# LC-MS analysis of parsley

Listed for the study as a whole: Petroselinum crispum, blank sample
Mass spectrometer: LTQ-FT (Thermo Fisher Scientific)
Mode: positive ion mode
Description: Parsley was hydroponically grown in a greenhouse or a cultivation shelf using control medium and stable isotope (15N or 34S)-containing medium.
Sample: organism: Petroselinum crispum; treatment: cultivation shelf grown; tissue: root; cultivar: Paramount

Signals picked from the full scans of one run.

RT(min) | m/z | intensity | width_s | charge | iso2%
10.09 | 450.7886 | 5.1e4 | 40 | - | -
10.09 | 127.3356 | 4.4e4 | 14 | - | -
10.09 | 439.9321 | 4.3e4 | 13 | - | -
10.09 | 453.9470 | 4.3e4 | 41 | - | -
10.09 | 610.9245 | 4.2e4 | 16 | - | -
10.09 | 402.9362 | 4.2e4 | 43 | - | -
10.09 | 869.8419 | 4.0e4 | 10 | - | -
10.09 | 327.5613 | 4.0e4 | 31 | - | -
10.09 | 514.9177 | 3.1e4 | 11 | - | -
10.12 | 518.4635 | 1.3e5 | 43 | - | -
10.12 | 847.0704 | 1.3e5 | 43 | - | -
10.12 | 552.9030 | 1.3e5 | 6 | 1 | -
10.12 | 613.6922 | 1.2e5 | 41 | - | -
10.12 | 839.1611 | 1.1e5 | 36 | - | -
10.12 | 691.1236 | 1.1e5 | 9 | - | -
10.12 | 845.0791 | 1.0e5 | 41 | - | -
10.12 | 518.0899 | 1.0e5 | 36 | - | -
10.12 | 502.6403 | 1.0e5 | 6 | - | -
10.12 | 482.1018 | 1.0e5 | 36 | - | -
10.12 | 519.5875 | 9.9e4 | 43 | 2 | -
10.12 | 197.0407 | 9.4e4 | 28 | - | -
10.12 | 480.4909 | 9.1e4 | 38 | - | -
10.12 | 520.3396 | 7.7e4 | 34 | - | -
10.12 | 480.1701 | 7.0e4 | 34 | - | -
10.12 | 842.1092 | 6.5e4 | 15 | - | -
10.12 | 480.8122 | 6.5e4 | 43 | - | -
10.12 | 957.1210 | 6.5e4 | 39 | - | -
10.12 | 451.0715 | 6.1e4 | 38 | - | -
10.12 | 516.2301 | 6.1e4 | 36 | - | -
10.12 | 844.0867 | 5.8e4 | 31 | - | -
10.12 | 448.2593 | 5.7e4 | 36 | - | -
10.12 | 963.5334 | 5.5e4 | 43 | - | -
10.12 | 670.7083 | 5.2e4 | 21 | - | -
10.12 | 425.3098 | 5.2e4 | 9 | - | -
10.12 | 509.9396 | 5.1e4 | 25 | - | -
10.12 | 712.9035 | 4.6e4 | 8 | - | -
10.12 | 520.9679 | 4.6e4 | 43 | - | -
10.12 | 564.2786 | 4.6e4 | 23 | - | -
10.12 | 355.9797 | 3.9e4 | 38 | - | -
10.12 | 460.4627 | 3.3e4 | 20 | - | -
10.12 | 1105.8015 | 3.1e4 | 13 | - | -
10.12 | 573.9440 | 3.0e4 | 28 | - | -
10.12 | 220.9810 | 2.9e4 | 20 | - | -
10.14 | 394.9216 | 1.3e5 | 8 | - | -
10.14 | 243.0004 | 1.2e5 | 32 | - | -
10.14 | 538.9357 | 1.0e5 | 8 | 1 | -
10.14 | 921.4591 | 9.4e4 | 8 | - | -
10.14 | 1354.0010 | 8.8e4 | 26 | - | -
10.14 | 425.2991 | 8.5e4 | 9 | - | -
10.14 | 368.5917 | 8.2e4 | 9 | - | -
10.14 | 266.0188 | 8.0e4 | 14 | - | -
10.14 | 460.7396 | 7.7e4 | 9 | - | -
10.14 | 479.8495 | 7.6e4 | 46 | - | -
10.14 | 327.9847 | 7.3e4 | 6 | - | -
10.14 | 368.5853 | 7.2e4 | 15 | - | -
10.14 | 218.9826 | 6.4e4 | 41 | - | -
10.14 | 491.2747 | 6.2e4 | 8 | - | -
10.14 | 711.9029 | 6.1e4 | 21 | - | -
10.14 | 561.6338 | 5.9e4 | 36 | - | -
10.14 | 745.5377 | 5.7e4 | 38 | - | -
10.14 | 510.9407 | 5.6e4 | 22 | - | -
10.14 | 169.0457 | 4.8e4 | 36 | - | -
10.14 | 450.2240 | 4.8e4 | 43 | - | -
10.14 | 327.5569 | 4.7e4 | 38 | - | -
10.14 | 458.9664 | 4.5e4 | 9 | - | -
10.14 | 749.4236 | 4.1e4 | 43 | - | -
10.14 | 491.9294 | 4.1e4 | 15 | - | -
10.14 | 194.0592 | 3.9e4 | 16 | - | -
10.14 | 425.9600 | 3.9e4 | 9 | - | -
10.14 | 511.9376 | 3.1e4 | 11 | - | -
10.17 | 502.6176 | 1.3e5 | 5 | - | -
10.17 | 394.9163 | 9.7e4 | 8 | - | -
10.17 | 280.9930 | 9.4e4 | 8 | - | -
10.17 | 425.2938 | 7.6e4 | 8 | - | -
10.17 | 426.9527 | 7.6e4 | 45 | - | -
10.17 | 309.9744 | 7.0e4 | 6 | - | -
10.17 | 583.8946 | 6.5e4 | 34 | - | -
10.17 | 151.0351 | 5.8e4 | 20 | - | -
10.17 | 400.9388 | 5.3e4 | 8 | - | -
10.17 | 555.9007 | 3.6e4 | 13 | - | -
10.19 | 691.0896 | 1.2e5 | 10 | - | -
10.19 | 394.9307 | 7.5e4 | 16 | - | -
10.19 | 295.9685 | 5.2e4 | 5 | - | -
10.22 | 789.8474 | 8.1e4 | 8 | - | -
10.22 | 327.9849 | 4.8e4 | 5 | - | -
10.28 | 552.8606 | 5.9e4 | 11 | - | -
10.28 | 614.2821 | 3.9e4 | 17 | - | -
10.71 | 280.8294 | 3.8e4 | 7 | - | -
10.74 | 552.8817 | 3.5e4 | 17 | - | -
10.77 | 374.8083 | 3.8e4 | 7 | - | -
10.80 | 552.8654 | 6.0e4 | 12 | - | -
10.80 | 280.8295 | 5.7e4 | 7 | - | -
10.80 | 502.6067 | 4.1e4 | 16 | - | -
10.83 | 274.8732 | 5.2e4 | 16 | - | -
10.83 | 668.6892 | 3.5e4 | 29 | - | -
10.83 | 584.7276 | 3.3e4 | 23 | - | -
10.86 | 774.5808 | 5.4e4 | 18 | - | -
10.86 | 874.5162 | 3.9e4 | 21 | - | -
10.86 | 958.4770 | 3.6e4 | 18 | - | -
10.86 | 450.7505 | 3.2e4 | 12 | - | -
10.89 | 690.6196 | 7.4e4 | 18 | - | -
10.89 | 552.8549 | 7.4e4 | 12 | - | -
10.89 | 348.8171 | 4.4e4 | 19 | - | -
10.89 | 789.7835 | 4.4e4 | 7 | - | -
10.89 | 860.5401 | 3.6e4 | 21 | - | -
10.89 | 758.6064 | 3.3e4 | 19 | - | -
10.92 | 364.7911 | 9.9e4 | 23 | - | -
10.92 | 708.5908 | 6.1e4 | 18 | - | -
10.92 | 522.6965 | 6.1e4 | 18 | - | -
10.92 | 790.5550 | 6.0e4 | 18 | - | -
10.92 | 792.5530 | 5.5e4 | 14 | - | -
10.92 | 366.7891 | 3.4e4 | 19 | - | -
10.92 | 812.4839 | 3.3e4 | 11 | - | -
10.95 | 432.7267 | 1.3e5 | 11 | - | -
10.95 | 554.6444 | 1.3e5 | 14 | - | -
10.95 | 538.6703 | 1.2e5 | 14 | - | -
10.95 | 706.5935 | 9.8e4 | 18 | - | -
10.95 | 638.6060 | 9.8e4 | 14 | - | -
10.95 | 606.6580 | 8.6e4 | 16 | - | -
10.95 | 280.8296 | 8.1e4 | 12 | - | -
10.95 | 722.5669 | 7.9e4 | 16 | - | -
10.95 | 454.7089 | 7.5e4 | 12 | - | -
10.95 | 624.6296 | 7.5e4 | 16 | - | -
10.95 | 556.6426 | 7.4e4 | 14 | - | -
10.95 | 712.5502 | 7.0e4 | 9 | - | -
10.95 | 416.7529 | 6.7e4 | 12 | - | -
10.95 | 696.5756 | 6.0e4 | 12 | - | -
10.95 | 640.6036 | 5.4e4 | 14 | - | -
10.95 | 796.5119 | 5.3e4 | 7 | - | -
10.95 | 472.6813 | 4.1e4 | 11 | - | -
10.95 | 698.5737 | 4.0e4 | 7 | - | -
10.95 | 386.7215 | 4.0e4 | 9 | - | -
10.95 | 506.7229 | 3.9e4 | 11 | - | -
10.95 | 880.4727 | 3.8e4 | 9 | - | -
10.95 | 434.7244 | 3.8e4 | 14 | - | -
10.95 | 608.6036 | 3.7e4 | 9 | - | -
10.95 | 438.7351 | 3.7e4 | 14 | - | -
10.95 | 728.5233 | 3.3e4 | 9 | - | -
10.95 | 348.7653 | 3.3e4 | 7 | - | -
10.95 | 630.5863 | 3.2e4 | 7 | - | -
10.95 | 516.6881 | 3.1e4 | 9 | - | -
10.95 | 500.7660 | 3.0e4 | 21 | - | -
10.95 | 814.4831 | 3.0e4 | 9 | - | -
10.98 | 212.8423 | 1.3e5 | 14 | - | -
10.98 | 622.6315 | 1.2e5 | 14 | - | -
10.98 | 470.6829 | 1.0e5 | 11 | - | -
10.98 | 298.8018 | 6.0e4 | 18 | - | -
10.98 | 552.8932 | 5.9e4 | 17 | - | -
10.98 | 628.5881 | 5.9e4 | 12 | - | -
10.98 | 606.6064 | 5.6e4 | 9 | - | -
10.98 | 590.6320 | 4.9e4 | 7 | - | -
10.98 | 540.6683 | 4.8e4 | 14 | - | -
10.98 | 798.5104 | 4.3e4 | 12 | - | -
10.98 | 780.5374 | 4.2e4 | 12 | - | -
10.98 | 714.5472 | 4.1e4 | 12 | - | -
10.98 | 674.6455 | 4.1e4 | 18 | - | -
10.98 | 864.4997 | 4.0e4 | 12 | - | -
10.98 | 612.6144 | 4.0e4 | 7 | - | -
10.98 | 590.6839 | 3.9e4 | 19 | - | -
10.98 | 782.5331 | 3.8e4 | 11 | - | -
10.98 | 692.6171 | 3.6e4 | 18 | - | -
10.98 | 886.4307 | 3.4e4 | 7 | - | -
10.98 | 644.5623 | 3.3e4 | 11 | - | -
10.98 | 730.5211 | 3.0e4 | 7 | - | -
10.98 | 456.7073 | 3.0e4 | 11 | - | -
10.98 | 764.5634 | 3.0e4 | 9 | - | -
11.01 | 464.7264 | 1.4e5 | 23 | - | -
11.01 | 448.7525 | 1.1e5 | 21 | - | -
11.01 | 552.8845 | 9.1e4 | 9 | - | -
11.01 | 550.6861 | 7.5e4 | 21 | - | -
11.01 | 466.7247 | 6.1e4 | 21 | - | -
11.01 | 382.7631 | 5.9e4 | 21 | - | -
11.01 | 432.7785 | 5.6e4 | 23 | - | -
11.01 | 724.5651 | 5.1e4 | 14 | - | -
11.01 | 876.5138 | 4.7e4 | 19 | - | -
11.01 | 808.5272 | 4.7e4 | 14 | - | -
11.01 | 858.5429 | 4.7e4 | 21 | - | -
11.01 | 806.5288 | 4.7e4 | 16 | - | -
11.01 | 450.7507 | 4.2e4 | 12 | - | -
11.01 | 776.5777 | 4.1e4 | 16 | - | -
11.01 | 960.4752 | 3.3e4 | 18 | - | -
11.04 | 616.6755 | 1.3e5 | 23 | - | -
11.04 | 632.6494 | 1.3e5 | 10 | - | -
11.04 | 700.6369 | 1.1e5 | 10 | - | -
11.04 | 532.7140 | 1.0e5 | 23 | - | -
11.04 | 716.6112 | 1.0e5 | 9 | - | -
11.04 | 684.6633 | 1.0e5 | 9 | - | -
11.04 | 618.6732 | 7.7e4 | 21 | - | -
11.04 | 516.7399 | 7.3e4 | 23 | - | -
11.04 | 600.7016 | 7.2e4 | 23 | - | -
11.04 | 768.6244 | 7.0e4 | 10 | - | -
11.04 | 702.6352 | 6.6e4 | 9 | - | -
11.04 | 784.5982 | 6.4e4 | 12 | - | -
11.04 | 376.8066 | 5.2e4 | 18 | - | -
11.04 | 870.5577 | 5.1e4 | 14 | - | -
11.04 | 802.5688 | 4.9e4 | 12 | - | -
11.04 | 534.7121 | 4.1e4 | 26 | - | -
11.04 | 770.6226 | 4.0e4 | 10 | - | -
11.04 | 842.5688 | 2.9e4 | 19 | - | -
11.07 | 634.6476 | 6.4e4 | 21 | - | -
